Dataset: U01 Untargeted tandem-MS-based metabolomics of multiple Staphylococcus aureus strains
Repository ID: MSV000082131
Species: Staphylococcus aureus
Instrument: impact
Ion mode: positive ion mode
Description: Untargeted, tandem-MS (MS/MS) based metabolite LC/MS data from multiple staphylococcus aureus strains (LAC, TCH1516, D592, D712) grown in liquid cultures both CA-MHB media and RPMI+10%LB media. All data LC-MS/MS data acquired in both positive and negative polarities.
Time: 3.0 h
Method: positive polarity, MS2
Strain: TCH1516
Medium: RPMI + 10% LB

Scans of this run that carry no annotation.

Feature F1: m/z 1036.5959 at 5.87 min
top, above 50% of base peak: 344.1818 | high, 20-50%: 926.5050	227.0994	583.3248	455.2649	927.5016	345.1837 | mid, 5-20%: 230.1173	584.3263	342.1743	585.3383	247.1334	472.2830	199.1061	751.4354	948.5654	229.1179	308.1927	343.1916	800.4746	928.4935	325.2256	752.4235	346.1884	472.2431	870.0921	209.0910	555.3283

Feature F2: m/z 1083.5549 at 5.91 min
top, above 50% of base peak: 1083.5524 | mid, 5-20%: 719.3488	676.3714	365.2232	473.2718	839.4330	133.1007	252.1357	1061.8961	344.1718	1055.5726	195.1071	677.4146	1065.5288	119.0468	583.3209	644.0201	577.3015	217.1096	1057.5657	1055.0433	767.0293	875.0219	907.4750	926.5061	609.3275	652.0499	908.8716

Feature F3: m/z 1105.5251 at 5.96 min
top, above 50% of base peak: 1105.5275 | mid, 5-20%: 344.1820	1085.5784	1085.5303	1084.5476	1086.5317	926.4982	927.5020	583.3233	729.6569	991.5401 | low, below 5%: 672.5087	855.7024	456.2830	901.7328	1067.4722	337.2235	760.4362	1008.5522	977.2039	252.1375	267.1169	1103.5795	131.1171	753.2941	897.4182	1072.6876	741.4644

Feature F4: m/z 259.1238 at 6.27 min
top, above 50% of base peak: 184.0999 | high, 20-50%: 167.0706	183.0930 | mid, 5-20%: 169.0864	185.1003	225.0468	168.0756	129.1421	184.1625	116.0475	246.1064	107.0331	123.1184	244.1864	81.0589 | low, below 5%: 109.1019	156.0576	182.1097	170.0759	107.0657	183.9938	121.0734

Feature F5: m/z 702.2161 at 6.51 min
top, above 50% of base peak: 355.0703	299.0623	223.0643 | high, 20-50%: 359.0286	356.0710	285.0106	371.1025	429.0917	281.0500	225.0446	341.0190 | mid, 5-20%: 357.0667	372.0992	297.0815	266.9990	360.0298	300.0609	167.0553	373.0823	431.0905	361.0281	430.0923	445.1211	286.0097	301.0588	149.0432	224.0635	342.0216

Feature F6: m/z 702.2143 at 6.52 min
top, above 50% of base peak: 355.0694 | high, 20-50%: 299.0622	223.0629	359.0265	356.0699	371.0999	285.0111	281.0525	341.0175	357.0664 | mid, 5-20%: 429.0893	225.0429	297.0822	267.0008	167.0562	300.0669	372.1024	361.0269	360.0334	301.0610	445.1203	224.0616	430.0875	149.0429	342.0176	286.0070 | low, below 5%: 147.0660	431.0816

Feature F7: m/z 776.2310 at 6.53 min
top, above 50% of base peak: 355.0695 | high, 20-50%: 299.0629	371.1045	359.0263	356.0698	223.0652	429.0873 | mid, 5-20%: 285.0110	281.0522	341.0198	357.0675	224.0658	225.0424	267.0000	300.0619	503.1096	431.0895	373.0881	372.1042	430.0922	167.0565	297.0810	361.0272	360.0288	286.0090	301.0616	445.1201	358.0682

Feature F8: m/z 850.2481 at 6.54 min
top, above 50% of base peak: 355.0692 | high, 20-50%: 299.0623	371.0989	356.0681	429.0905	223.0632	285.0097	359.0284 | mid, 5-20%: 281.0477	297.0853	357.0684	445.1208	300.0594	225.0414	373.0972	372.1006	431.0883	360.0298	361.0196	282.0486	430.0901	286.0055	341.0108	266.9977	239.0928	167.0505 | low, below 5%: 446.1226	447.1174

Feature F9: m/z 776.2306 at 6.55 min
top, above 50% of base peak: 355.0707 | high, 20-50%: 299.0628	371.1008	359.0292	356.0712	223.0659	429.0907	285.0091	341.0170 | mid, 5-20%: 281.0506	357.0704	225.0434	360.0268	372.1069	300.0602	297.0798	430.0919	445.1159	167.0555	224.0661	361.0260	373.0850	149.0454	266.9995	503.1053	283.0481	286.0078	207.0391

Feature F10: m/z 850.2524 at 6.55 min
top, above 50% of base peak: 355.0717	371.1018 | high, 20-50%: 429.0919	285.0101	223.0639	356.0741	359.0298	341.0168	299.0641	357.0701 | mid, 5-20%: 445.1173	372.1025	430.0929	431.0880	281.0482	301.0586	297.0830	415.0324	300.0648	373.0818	266.9983	360.0293	167.0546	149.0431	225.0419	361.0254	224.0580	239.0924

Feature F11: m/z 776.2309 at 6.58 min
top, above 50% of base peak: 355.0709 | high, 20-50%: 299.0634	356.0711	359.0288	223.0642	371.1018 | mid, 5-20%: 285.0103	357.0682	341.0192	281.0502	429.0895	225.0453	266.9996	300.0655	167.0533	372.1043	431.0901	373.0918	301.0595	415.0415	224.0690	342.0127	286.0104	297.0847	430.0914	445.1215	282.0441 | low, below 5%: 503.1023

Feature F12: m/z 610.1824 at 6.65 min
top, above 50% of base peak: 355.0677	239.0934	299.0631 | high, 20-50%: 285.0087	356.0703	221.0824	400.9837 | mid, 5-20%: 266.9976	281.0495	167.0546	344.9750	419.0037	357.0701	149.0427	300.0640	415.0368	222.0824	268.0049	310.3098	268.9909	226.0443	225.0413	287.0059	358.0502	240.0966	326.9673	401.9952	81.0716

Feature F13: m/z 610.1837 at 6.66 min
top, above 50% of base peak: 355.0718 | high, 20-50%: 299.0603	239.0930	221.0868	285.0093	356.0701 | mid, 5-20%: 266.9974	149.0443	415.0321	167.0578	310.3087	357.0637	282.2817	418.9955	240.0913	299.3062	281.0528	401.0017	300.0625	420.0007	345.9720	359.0290	286.0116	375.0909	111.1155	416.0342	344.9802	309.3255

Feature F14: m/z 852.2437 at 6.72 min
top, above 50% of base peak: 355.0721	356.0711 | high, 20-50%: 299.0651	359.0286	429.0883	223.0671	371.1024	167.0527	373.0951 | mid, 5-20%: 341.0228	149.0464	430.0874	431.0845	357.0729	415.0444	360.0368	297.0828	285.0085	372.0972	281.0502	446.1183	300.0625	301.0545	225.0594	475.0187	241.2134	344.9864	54.0241

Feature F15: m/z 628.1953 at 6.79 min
top, above 50% of base peak: 355.0699	223.0632 | high, 20-50%: 299.0603	285.0099	356.0703	225.0429	359.0282 | mid, 5-20%: 371.0995	266.9994	281.0508	357.0668	341.0193	300.0640	286.0101	224.0641	297.0815	372.1010	429.0897	167.0558	360.0317	226.0404	207.0316	373.0831	301.0574 | low, below 5%: 342.0181	267.9994	282.0512	268.9962

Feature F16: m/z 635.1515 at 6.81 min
top, above 50% of base peak: 633.1490 | high, 20-50%: 635.1514 | mid, 5-20%: 357.0702	358.0703	359.0701	287.0109	301.0569	283.0472	356.0738	225.0592	434.0819 | low, below 5%: 224.0618	360.0643	226.0571	360.0299	229.0177	361.0616	355.0750	227.0600	285.0451	305.0099	343.0158	288.0096	146.0737	303.0723	348.2245	160.0714	174.1582

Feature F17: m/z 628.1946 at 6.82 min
top, above 50% of base peak: 355.0685	223.0632 | high, 20-50%: 299.0630	285.0098	225.0436	356.0703	281.0519	266.9986	359.0281 | mid, 5-20%: 357.0678	371.1014	167.0561	300.0654	207.0328	286.0103	341.0172	224.0658	301.0620	429.0876	297.0811	282.0565	360.0318	265.1925	268.9880	149.0423	226.0461	287.0090 | low, below 5%: 227.0405

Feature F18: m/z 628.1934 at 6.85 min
top, above 50% of base peak: 355.0735	299.0623	223.0634	267.0015 | high, 20-50%: 285.0113	356.0717	225.0409	359.0291	357.0605 | mid, 5-20%: 286.0135	265.1910	149.0457	371.1037	268.0027	372.1057	287.0044	361.0296	281.0507	341.0163	297.0810	324.9823	373.0951	625.0425	282.0631	227.0178	259.1299	300.0567	300.0115

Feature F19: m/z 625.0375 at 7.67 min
top, above 50% of base peak: 622.0294 | high, 20-50%: 623.0327 | mid, 5-20%: 540.0070	558.0176	477.9907 | low, below 5%: 393.9689	541.0120	331.9531	475.9954	455.9892

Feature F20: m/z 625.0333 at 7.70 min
top, above 50% of base peak: 622.0307 | high, 20-50%: 623.0336 | mid, 5-20%: 540.0074 | low, below 5%: 558.0172	477.9919	393.9721	475.9933	541.0066	455.9854	413.9795

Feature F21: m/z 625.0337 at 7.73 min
top, above 50% of base peak: 622.0275 | high, 20-50%: 623.0303 | mid, 5-20%: 540.0059 | low, below 5%: 477.9898	558.0160	475.9938	393.9716	541.0096	331.9550	455.9886

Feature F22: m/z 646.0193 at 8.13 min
top, above 50% of base peak: 644.0140 | mid, 5-20%: 185.0507	424.9709	411.0009	388.8569	472.9342	398.8322	294.8372	566.1280 | low, below 5%: 384.9402

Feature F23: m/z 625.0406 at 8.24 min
top, above 50% of base peak: 622.0300 | high, 20-50%: 623.0322 | mid, 5-20%: 540.0078	477.9905 | low, below 5%: 558.0194	393.9716	475.9977	455.9894	541.0102	415.9730

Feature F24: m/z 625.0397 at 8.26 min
top, above 50% of base peak: 622.0287 | high, 20-50%: 623.0307 | mid, 5-20%: 540.0060 | low, below 5%: 477.9906	558.0196	541.0070	393.9702	475.9934	455.9869	415.9742

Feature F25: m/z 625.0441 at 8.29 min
top, above 50% of base peak: 622.0294 | high, 20-50%: 623.0332 | mid, 5-20%: 540.0077	477.9895 | low, below 5%: 558.0161	393.9734	541.0104	475.9954	455.9893	413.9740	415.9739

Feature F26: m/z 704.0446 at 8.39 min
top, above 50% of base peak: 644.0135 | mid, 5-20%: 645.0217	602.0205	176.0629	644.0960 | low, below 5%: 624.1124	495.7917	376.9281	256.9971	303.9790

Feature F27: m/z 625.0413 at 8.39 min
top, above 50% of base peak: 622.0289 | high, 20-50%: 623.0319 | mid, 5-20%: 540.0073 | low, below 5%: 477.9904	558.0166	541.0090	393.9709	455.9890	475.9947	413.9742

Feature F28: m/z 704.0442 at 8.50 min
top, above 50% of base peak: 644.0104 | mid, 5-20%: 645.0073	622.0405	470.8152	358.8653	175.0396	149.0496	460.0009	431.9249	544.8722	546.9068	482.9820

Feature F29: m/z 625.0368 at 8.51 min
top, above 50% of base peak: 622.0291 | high, 20-50%: 623.0333 | mid, 5-20%: 540.0060 | low, below 5%: 477.9884	558.0184	393.9698	475.9923	541.0082	455.9883	331.9543

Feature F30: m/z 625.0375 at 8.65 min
top, above 50% of base peak: 622.0300 | high, 20-50%: 623.0322 | mid, 5-20%: 540.0078	477.9907 | low, below 5%: 558.0189	393.9705	475.9941	541.0134	455.9893
